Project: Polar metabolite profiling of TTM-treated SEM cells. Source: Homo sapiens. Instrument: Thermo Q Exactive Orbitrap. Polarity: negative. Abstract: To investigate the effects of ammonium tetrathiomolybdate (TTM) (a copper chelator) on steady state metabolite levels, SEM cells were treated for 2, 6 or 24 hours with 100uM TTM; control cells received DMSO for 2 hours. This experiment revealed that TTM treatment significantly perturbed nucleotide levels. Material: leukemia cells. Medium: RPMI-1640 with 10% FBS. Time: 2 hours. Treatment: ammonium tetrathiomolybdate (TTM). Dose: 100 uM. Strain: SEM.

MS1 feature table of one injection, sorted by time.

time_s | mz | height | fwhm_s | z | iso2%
823 | 323.025 | 6.1e5 | 33 | - | -
824 | 198.988 | 2.2e6 | 12 | 1 | -
824 | 217.035 | 1.5e6 | 8 | - | -
824 | 210.972 | 1.0e6 | 7 | - | -
824 | 207.014 | 8.3e5 | 11 | - | -
827 | 151.003 | 1.2e6 | 38 | 1 | -
827 | 334.041 | 1.0e6 | 25 | - | -
830 | 123.009 | 9.1e5 | 38 | - | -
830 | 437.057 | 9.0e5 | 26 | 1 | -
830 | 358.041 | 3.2e5 | 77 | - | -
830 | 208.025 | 2.1e5 | 176 | - | -
832 | 315.046 | 4.4e5 | 25 | - | -
834 | 279.052 | 3.6e6 | 6 | - | -
834 | 351.037 | 6.5e5 | 5 | - | -
834 | 396.969 | 3.7e5 | 11 | - | -
834 | 263.004 | 2.1e5 | 32 | - | -
835 | 345.010 | 1.3e6 | 18 | 1 | -
835 | 237.025 | 5.3e5 | 23 | - | -
835 | 281.014 | 2.5e5 | 19 | - | -
836 | 194.993 | 6.0e5 | 50 | - | -
836 | 112.004 | 5.6e5 | 14 | - | -
837 | 243.014 | 1.1e6 | 28 | 1 | -
837 | 328.031 | 3.2e5 | 99 | - | -
837 | 339.035 | 2.5e5 | 115 | - | -
838 | 247.009 | 1.5e6 | 15 | 1 | -
838 | 295.009 | 5.0e5 | 25 | - | -
840 | 182.046 | 6.6e5 | 222 | - | -
841 | 522.072 | 2.5e5 | 18 | - | -
842 | 273.025 | 2.1e6 | 44 | 1 | -
842 | 240.998 | 1.4e6 | 20 | - | -
842 | 407.047 | 3.9e5 | 84 | - | -
843 | 257.981 | 9.2e5 | 5 | - | -
843 | 351.037 | 4.8e5 | 9 | - | -
843 | 207.014 | 3.6e5 | 8 | - | -
843 | 155.000 | 2.8e5 | 22 | - | -
843 | 321.026 | 2.7e5 | 5 | - | -
843 | 316.981 | 2.2e5 | 31 | - | -
845 | 401.036 | 6.1e5 | 43 | 1 | -
845 | 325.041 | 3.5e5 | 17 | - | -
848 | 212.020 | 9.3e5 | 15 | - | -
848 | 304.031 | 7.2e5 | 18 | - | -
848 | 238.983 | 2.9e5 | 22 | - | -
848 | 290.023 | 2.3e5 | 47 | - | -
848 | 443.046 | 2.3e5 | 123 | - | -
849 | 387.020 | 6.4e5 | 19 | - | -
850 | 298.020 | 4.8e5 | 24 | - | -
850 | 256.009 | 3.9e5 | 46 | - | -
851 | 289.020 | 2.2e6 | 47 | - | -
851 | 227.019 | 1.0e6 | 40 | 1 | -
851 | 329.051 | 1.0e6 | 24 | - | -
851 | 347.025 | 8.0e5 | 110 | - | -
851 | 251.015 | 6.8e5 | 133 | - | -
851 | 332.025 | 2.7e5 | 54 | - | -
851 | 324.036 | 2.6e5 | 111 | - | -
855 | 317.015 | 7.0e5 | 25 | - | -
858 | 329.015 | 4.3e5 | 35 | - | -
858 | 241.035 | 4.3e5 | 20 | - | -
861 | 210.972 | 1.3e6 | 5 | - | -
861 | 217.035 | 7.9e5 | 5 | - | -
861 | 257.981 | 6.3e5 | 5 | - | -
861 | 239.003 | 4.0e5 | 6 | - | -
861 | 316.981 | 3.2e5 | 5 | - | -
861 | 334.991 | 3.2e5 | 5 | - | -
861 | 209.976 | 2.6e5 | 8 | - | -
861 | 126.019 | 2.6e5 | 36 | - | -
861 | 303.018 | 2.4e5 | 15 | - | -
862 | 170.009 | 3.4e5 | 22 | - | -
862 | 178.059 | 2.0e5 | 26 | - | -
864 | 302.015 | 2.3e6 | 16 | - | -
866 | 195.086 | 5.9e5 | 27 | - | -
866 | 235.078 | 2.1e5 | 28 | - | -
866 | 275.051 | 2.0e5 | 15 | - | -
867 | 131.082 | 7.9e5 | 24 | - | -
868 | 364.991 | 2.3e6 | 5 | - | -
868 | 196.976 | 1.5e6 | 15 | - | -
868 | 257.981 | 1.1e6 | 5 | - | -
868 | 217.035 | 1.1e6 | 5 | - | -
868 | 213.999 | 6.2e5 | 20 | - | -
868 | 239.003 | 4.7e5 | 5 | - | -
868 | 221.030 | 4.7e5 | 24 | - | -
868 | 259.984 | 4.4e5 | 5 | - | -
868 | 155.000 | 2.5e5 | 18 | - | -
869 | 174.107 | 3.2e5 | 27 | - | -
870 | 183.112 | 1.3e6 | 26 | - | -
870 | 195.905 | 1.0e6 | 57 | - | -
870 | 192.911 | 3.2e5 | 58 | - | -
870 | 273.883 | 3.2e5 | 58 | - | -
870 | 112.937 | 2.9e5 | 42 | - | -
871 | 116.928 | 2.7e6 | 67 | - | -
871 | 117.928 | 3.4e5 | 69 | - | -
871 | 196.903 | 2.5e5 | 58 | - | -
874 | 272.883 | 1.7e6 | 59 | - | -
875 | 275.004 | 1.6e6 | 19 | 1 | -
875 | 305.015 | 6.4e5 | 74 | - | -
875 | 375.020 | 3.5e5 | 42 | - | -
875 | 194.009 | 2.3e5 | 40 | - | -
876 | 231.014 | 4.9e5 | 22 | - | -
876 | 396.970 | 3.3e5 | 8 | - | -
878 | 258.025 | 3.9e5 | 19 | - | -
880 | 257.981 | 2.0e6 | 5 | - | -
880 | 233.011 | 2.0e6 | 4 | - | -
880 | 351.037 | 1.3e6 | 6 | - | -
880 | 217.035 | 1.2e6 | 7 | - | -
880 | 259.984 | 5.4e5 | 6 | - | -
880 | 91.022 | 5.3e5 | 560 | - | -
880 | 293.051 | 4.6e5 | 7 | - | -
880 | 166.044 | 4.1e5 | 7 | - | -
880 | 138.986 | 3.4e5 | 7 | - | -
880 | 149.009 | 3.3e5 | 14 | - | -
880 | 155.000 | 2.8e5 | 8 | - | -
880 | 381.047 | 2.8e5 | 5 | - | -
880 | 169.008 | 2.3e5 | 394 | - | -
880 | 502.027 | 2.0e5 | 20 | - | -
882 | 389.036 | 7.9e5 | 69 | - | -
882 | 350.860 | 2.5e5 | 44 | - | -
886 | 279.052 | 2.9e6 | 5 | - | -
886 | 288.949 | 1.7e6 | 6 | - | -
886 | 210.972 | 1.4e6 | 6 | - | -
886 | 309.063 | 1.3e6 | 5 | - | -
886 | 337.021 | 5.0e5 | 5 | - | -
886 | 209.976 | 3.3e5 | 6 | - | -
886 | 287.953 | 3.3e5 | 7 | - | -
886 | 262.953 | 3.0e5 | 6 | - | -
886 | 155.000 | 2.7e5 | 30 | - | -
886 | 270.939 | 2.7e5 | 6 | - | -
888 | 209.009 | 1.5e6 | 31 | - | -
888 | 325.020 | 7.4e5 | 28 | - | -
888 | 252.014 | 2.3e5 | 38 | - | -
888 | 320.026 | 2.0e5 | 17 | - | -
891 | 225.999 | 1.9e6 | 21 | - | -
891 | 228.999 | 1.1e6 | 17 | 1 | -
895 | 228.015 | 6.4e5 | 13 | - | -
895 | 249.025 | 5.0e5 | 17 | - | -
895 | 210.988 | 3.1e5 | 71 | - | -
896 | 293.175 | 1.6e6 | 332 | 1 | -
896 | 109.040 | 4.0e5 | 5 | - | -
896 | 256.236 | 2.5e5 | 40 | - | -
899 | 259.009 | 3.1e6 | 17 | 1 | -
899 | 221.009 | 2.9e5 | 20 | - | -
900 | 187.025 | 7.1e5 | 17 | - | -
901 | 198.954 | 4.9e5 | 361 | - | -
903 | 153.019 | 8.1e5 | 24 | - | -
903 | 396.970 | 2.5e5 | 9 | - | -
905 | 217.035 | 3.4e5 | 14 | - | -
906 | 335.025 | 1.5e6 | 17 | 1 | -
906 | 252.999 | 1.4e6 | 46 | 1 | -
906 | 241.994 | 3.5e5 | 15 | - | -
907 | 165.019 | 8.3e5 | 311 | - | -
907 | 137.024 | 5.0e5 | 45 | - | -
907 | 155.035 | 3.6e5 | 38 | - | -
915 | 231.014 | 4.1e5 | 21 | - | -
915 | 182.993 | 2.7e5 | 38 | - | -
916 | 275.004 | 2.6e6 | 14 | 1 | 3
916 | 312.036 | 3.5e5 | 25 | - | -
916 | 309.063 | 3.0e5 | 8 | - | -
920 | 213.981 | 1.0e6 | 26 | - | -
926 | 412.954 | 2.7e5 | 23 | - | -
926 | 229.994 | 2.7e5 | 14 | - | -
933 | 444.947 | 5.1e5 | 24 | 1 | 15
933 | 155.000 | 2.5e5 | 37 | - | -
934 | 284.988 | 2.6e5 | 58 | - | -
934 | 256.993 | 2.2e5 | 99 | - | -
939 | 287.004 | 2.1e6 | 20 | 1 | -
939 | 171.030 | 3.5e5 | 21 | - | -
945 | 313.020 | 1.2e6 | 20 | 1 | -
947 | 242.978 | 7.4e5 | 15 | - | -
952 | 258.920 | 5.5e5 | 273 | - | -
952 | 357.010 | 4.2e5 | 21 | - | -
956 | 152.983 | 2.3e5 | 51 | - | -
957 | 214.983 | 2.4e6 | 14 | 1 | -
960 | 389.036 | 8.3e5 | 20 | - | -
964 | 170.997 | 3.7e5 | 135 | - | -
968 | 280.994 | 2.9e5 | 27 | 1 | -
968 | 262.953 | 2.4e5 | 11 | - | -
968 | 234.988 | 2.4e5 | 18 | - | -
969 | 406.902 | 1.0e6 | 96 | - | -
969 | 208.934 | 4.4e5 | 80 | - | -
973 | 359.025 | 7.3e5 | 20 | 1 | -
973 | 336.898 | 3.4e5 | 171 | - | -
976 | 268.993 | 1.9e6 | 52 | 1 | -
976 | 235.953 | 9.5e5 | 94 | - | -
976 | 238.983 | 3.3e5 | 33 | - | -
976 | 210.931 | 2.1e5 | 54 | - | -
977 | 231.974 | 3.5e5 | 19 | - | -
978 | 276.931 | 2.1e5 | 232 | - | -
982 | 313.931 | 1.1e6 | 147 | - | -
982 | 240.999 | 8.5e5 | 17 | 1 | -
982 | 292.891 | 2.8e5 | 132 | - | -
983 | 407.902 | 2.2e5 | 135 | - | -
985 | 310.902 | 3.4e5 | 77 | - | -
987 | 237.004 | 2.4e5 | 62 | - | -
989 | 328.925 | 6.7e5 | 196 | - | -
991 | 194.940 | 3.2e5 | 173 | - | -
994 | 298.913 | 2.5e5 | 206 | - | -
995 | 268.009 | 1.1e6 | 21 | - | -
996 | 155.947 | 2.4e5 | 127 | - | -
997 | 251.015 | 6.8e5 | 104 | - | -
997 | 128.010 | 2.2e5 | 210 | - | -
1000 | 281.150 | 3.1e5 | 274 | - | -
1001 | 166.054 | 1.1e6 | 383 | - | -
